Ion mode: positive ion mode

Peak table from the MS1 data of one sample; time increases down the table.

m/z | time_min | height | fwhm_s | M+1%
101.071 | 10.22 | 5.1e0 | 3 | -
447.262 | 10.23 | 4.1e0 | 4 | -
699.372 | 10.24 | 1.8e1 | 6 | -
367.644 | 10.24 | 6.1e0 | 4 | -
110.525 | 10.24 | 5.1e0 | 5 | -
201.018 | 10.27 | 2.4e1 | 3 | -
694.426 | 10.27 | 2.2e1 | 4 | -
303.892 | 10.27 | 8.1e0 | 4 | -
138.978 | 10.27 | 7.1e0 | 4 | -
129.961 | 10.27 | 3.4e0 | 4 | -
143.963 | 10.27 | 2.0e1 | 3 | -
660.372 | 10.27 | 8.1e0 | 4 | -
101.513 | 10.27 | 5.1e0 | 12 | -
498.308 | 10.27 | 5.1e0 | 5 | -
153.129 | 10.27 | 4.1e0 | 3 | -
659.380 | 10.28 | 2.0e1 | 6 | -
115.964 | 10.29 | 1.5e1 | 9 | -
476.292 | 10.30 | 2.9e1 | 9 | -
112.961 | 10.30 | 1.4e1 | 6 | -
171.999 | 10.30 | 9.1e0 | 8 | -
143.967 | 10.31 | 2.1e1 | 11 | -
158.005 | 10.31 | 1.4e1 | 4 | -
135.125 | 10.31 | 4.1e0 | 2 | -
112.520 | 10.33 | 1.0e1 | 7 | -
110.022 | 10.33 | 3.8e1 | 32 | -
101.073 | 10.33 | 1.4e1 | 4 | -
360.329 | 10.33 | 1.3e1 | 5 | -
337.245 | 10.33 | 1.2e1 | 4 | -
149.032 | 10.33 | 5.6e0 | 8 | -
569.235 | 10.34 | 4.1e0 | 3 | -
182.990 | 10.35 | 2.6e1 | 5 | -
112.964 | 10.35 | 1.1e1 | 3 | -
297.271 | 10.35 | 4.4e0 | 3 | -
182.197 | 10.35 | 4.1e0 | 7 | -
117.966 | 10.36 | 1.1e1 | 6 | -
114.969 | 10.36 | 6.1e0 | 8 | -
476.282 | 10.37 | 2.7e1 | 5 | -
128.957 | 10.38 | 3.5e1 | 26 | -
169.982 | 10.38 | 9.5e0 | 6 | -
100.016 | 10.38 | 8.1e0 | 4 | -
184.995 | 10.38 | 1.7e1 | 4 | -
141.007 | 10.38 | 9.1e0 | 4 | -
126.958 | 10.38 | 6.1e0 | 3 | -
516.331 | 10.38 | 4.1e0 | 6 | -
165.991 | 10.40 | 7.1e0 | 6 | -
154.999 | 10.43 | 2.7e1 | 7 | -
201.020 | 10.43 | 2.4e1 | 4 | -
367.157 | 10.43 | 2.0e1 | 6 | -
130.016 | 10.43 | 4.3e0 | 6 | -
335.267 | 10.44 | 2.7e1 | 6 | -
130.971 | 10.44 | 2.1e1 | 6 | -
368.667 | 10.44 | 8.1e0 | 3 | -
731.302 | 10.45 | 4.1e1 | 9 | -
111.987 | 10.45 | 1.5e1 | 4 | -
367.652 | 10.45 | 7.1e0 | 5 | -
112.523 | 10.47 | 1.2e1 | 9 | -
117.972 | 10.47 | 9.1e0 | 3 | -
145.968 | 10.47 | 8.1e0 | 4 | -
354.289 | 10.49 | 4.3e1 | 9 | -
100.511 | 10.49 | 2.7e1 | 4 | -
366.158 | 10.49 | 1.7e1 | 4 | -
367.163 | 10.49 | 2.6e1 | 4 | -
498.324 | 10.49 | 1.0e1 | 10 | -
335.272 | 10.50 | 2.4e1 | 3 | -
368.154 | 10.50 | 1.3e1 | 5 | -
169.983 | 10.50 | 1.0e1 | 9 | -
107.076 | 10.50 | 7.1e0 | 3 | -
110.526 | 10.50 | 6.8e0 | 5 | -
102.135 | 10.52 | 8.1e0 | 4 | -
159.975 | 10.53 | 1.2e1 | 8 | -
660.389 | 10.53 | 7.1e0 | 5 | -
112.965 | 10.54 | 1.2e1 | 3 | -
728.302 | 10.54 | 4.1e0 | 4 | -
129.951 | 10.54 | 4.1e0 | 5 | -
130.974 | 10.54 | 2.9e1 | 10 | -
477.303 | 10.54 | 2.7e1 | 3 | -
261.236 | 10.54 | 2.6e1 | 4 | -
100.018 | 10.54 | 1.0e1 | 3 | -
158.004 | 10.54 | 8.1e0 | 5 | -
138.987 | 10.55 | 7.4e0 | 10 | -
101.009 | 10.57 | 5.1e0 | 5 | -
101.510 | 10.57 | 5.1e0 | 4 | -
186.969 | 10.58 | 2.4e1 | 3 | -
165.995 | 10.58 | 1.2e1 | 8 | -
159.970 | 10.58 | 6.1e0 | 4 | -
515.332 | 10.62 | 7.7e0 | 4 | -
185.994 | 10.63 | 9.0e0 | 3 | -
468.312 | 10.63 | 4.1e0 | 4 | -
101.966 | 10.64 | 4.1e0 | 4 | -
492.294 | 10.65 | 1.6e1 | 4 | -
243.897 | 10.65 | 9.1e0 | 3 | -
172.004 | 10.65 | 8.1e0 | 5 | -
130.969 | 10.65 | 1.9e1 | 5 | -
117.971 | 10.65 | 6.1e0 | 4 | -
144.985 | 10.66 | 6.1e0 | 5 | -
126.974 | 10.66 | 6.1e0 | 6 | -
158.008 | 10.67 | 1.1e1 | 3 | -
155.004 | 10.68 | 2.5e1 | 7 | -
153.136 | 10.69 | 7.1e0 | 4 | -
367.649 | 10.69 | 5.1e0 | 4 | -
260.888 | 10.69 | 4.1e0 | 6 | -
139.995 | 10.70 | 4.1e1 | 6 | -
186.962 | 10.70 | 3.0e1 | 4 | -
261.229 | 10.70 | 1.3e1 | 4 | -
100.020 | 10.70 | 7.1e0 | 3 | -
107.077 | 10.70 | 6.1e0 | 4 | -
115.972 | 10.71 | 1.9e1 | 7 | -
179.004 | 10.71 | 4.1e0 | 3 | -
617.259 | 10.71 | 4.8e0 | 4 | -
153.982 | 10.72 | 8.1e0 | 3 | -
102.039 | 10.72 | 4.5e0 | 4 | -
515.325 | 10.73 | 8.2e0 | 4 | -
102.097 | 10.74 | 2.0e1 | 3 | -
113.521 | 10.74 | 4.1e0 | 4 | -
143.960 | 10.75 | 1.9e1 | 7 | -
139.992 | 10.76 | 3.2e1 | 7 | -
201.015 | 10.76 | 1.9e1 | 5 | -
476.292 | 10.76 | 4.0e1 | 5 | 30
694.407 | 10.76 | 3.3e1 | 5 | -
694.416 | 10.77 | 2.8e1 | 6 | -
178.994 | 10.77 | 5.1e0 | 6 | -
184.993 | 10.78 | 2.3e1 | 17 | -
138.987 | 10.78 | 7.1e0 | 4 | -
125.967 | 10.79 | 5.1e0 | 5 | -
101.063 | 10.81 | 3.8e0 | 4 | -
128.958 | 10.83 | 2.7e1 | 16 | -
130.973 | 10.83 | 2.2e1 | 7 | -
278.232 | 10.83 | 2.1e1 | 4 | -
156.987 | 10.83 | 8.2e0 | 4 | -
114.974 | 10.83 | 8.1e0 | 6 | -
112.966 | 10.84 | 1.2e1 | 5 | -
184.990 | 10.85 | 2.7e1 | 6 | -
117.960 | 10.85 | 4.1e0 | 3 | -
180.998 | 10.85 | 4.1e0 | 5 | -
110.023 | 10.86 | 3.9e1 | 21 | -
100.016 | 10.86 | 1.1e1 | 5 | -
159.971 | 10.86 | 9.2e0 | 4 | -
112.518 | 10.87 | 9.1e0 | 7 | -
109.520 | 10.88 | 4.1e0 | 6 | -
260.904 | 10.89 | 4.1e0 | 4 | -
165.990 | 10.91 | 7.1e0 | 6 | -
114.017 | 10.93 | 5.1e0 | 3 | -
201.013 | 10.95 | 2.2e1 | 3 | -
494.356 | 10.97 | 4.1e0 | 3 | -
185.997 | 10.98 | 1.2e1 | 4 | -
142.968 | 10.98 | 9.1e0 | 4 | -
144.991 | 10.98 | 6.2e0 | 3 | -
559.196 | 10.99 | 6.1e0 | 3 | -
487.252 | 11.01 | 1.5e1 | 4 | -
100.018 | 11.01 | 1.0e1 | 12 | -
203.010 | 11.01 | 3.0e0 | 4 | -
114.970 | 11.03 | 5.1e0 | 3 | -
139.993 | 11.04 | 3.3e1 | 6 | -
155.000 | 11.04 | 3.1e1 | 14 | -
186.968 | 11.04 | 2.7e1 | 3 | -
558.172 | 11.06 | 7.1e0 | 4 | -
143.966 | 11.07 | 2.0e1 | 3 | -
130.969 | 11.07 | 2.0e1 | 4 | -
155.996 | 11.07 | 8.1e0 | 4 | -
178.985 | 11.08 | 4.1e0 | 5 | -
110.023 | 11.09 | 3.8e1 | 21 | -
100.511 | 11.09 | 3.0e1 | 11 | -
111.524 | 11.09 | 2.5e1 | 28 | -
130.973 | 11.09 | 2.4e1 | 11 | -
102.129 | 11.09 | 5.1e0 | 5 | -
182.989 | 11.09 | 3.1e1 | 8 | -
169.983 | 11.09 | 8.1e0 | 4 | -
561.290 | 11.10 | 1.4e1 | 7 | -
112.968 | 11.10 | 7.1e0 | 6 | -
171.987 | 11.10 | 7.1e0 | 5 | -
479.305 | 11.11 | 2.7e1 | 5 | -
102.098 | 11.11 | 1.3e1 | 17 | -
128.959 | 11.13 | 3.2e1 | 4 | -
637.215 | 11.13 | 1.0e1 | 5 | -
243.901 | 11.13 | 6.1e0 | 6 | -
184.991 | 11.14 | 2.3e1 | 7 | -
241.898 | 11.14 | 1.9e1 | 5 | -
112.520 | 11.14 | 1.3e1 | 14 | -
114.975 | 11.14 | 8.1e0 | 7 | -
138.980 | 11.14 | 7.1e0 | 2 | -
182.991 | 11.15 | 2.7e1 | 3 | -
115.972 | 11.15 | 2.4e1 | 25 | -
145.961 | 11.15 | 1.8e1 | 3 | -
142.999 | 11.15 | 8.1e0 | 4 | -
149.959 | 11.15 | 5.1e0 | 7 | -
101.508 | 11.17 | 5.1e0 | 6 | -
182.986 | 11.19 | 3.6e1 | 4 | -
115.968 | 11.19 | 2.1e1 | 14 | -
452.260 | 11.20 | 1.3e1 | 5 | -
183.982 | 11.20 | 7.1e0 | 4 | -
277.234 | 11.20 | 1.7e1 | 5 | -
107.078 | 11.20 | 4.1e0 | 5 | -
353.279 | 11.21 | 2.8e1 | 6 | -
113.020 | 11.21 | 1.8e1 | 13 | -
117.963 | 11.21 | 1.1e1 | 7 | -
110.528 | 11.21 | 6.7e0 | 4 | -
158.967 | 11.23 | 4.3e1 | 27 | -
202.021 | 11.23 | 3.0e0 | 5 | -
186.965 | 11.24 | 2.9e1 | 6 | -
111.981 | 11.24 | 1.1e1 | 4 | -
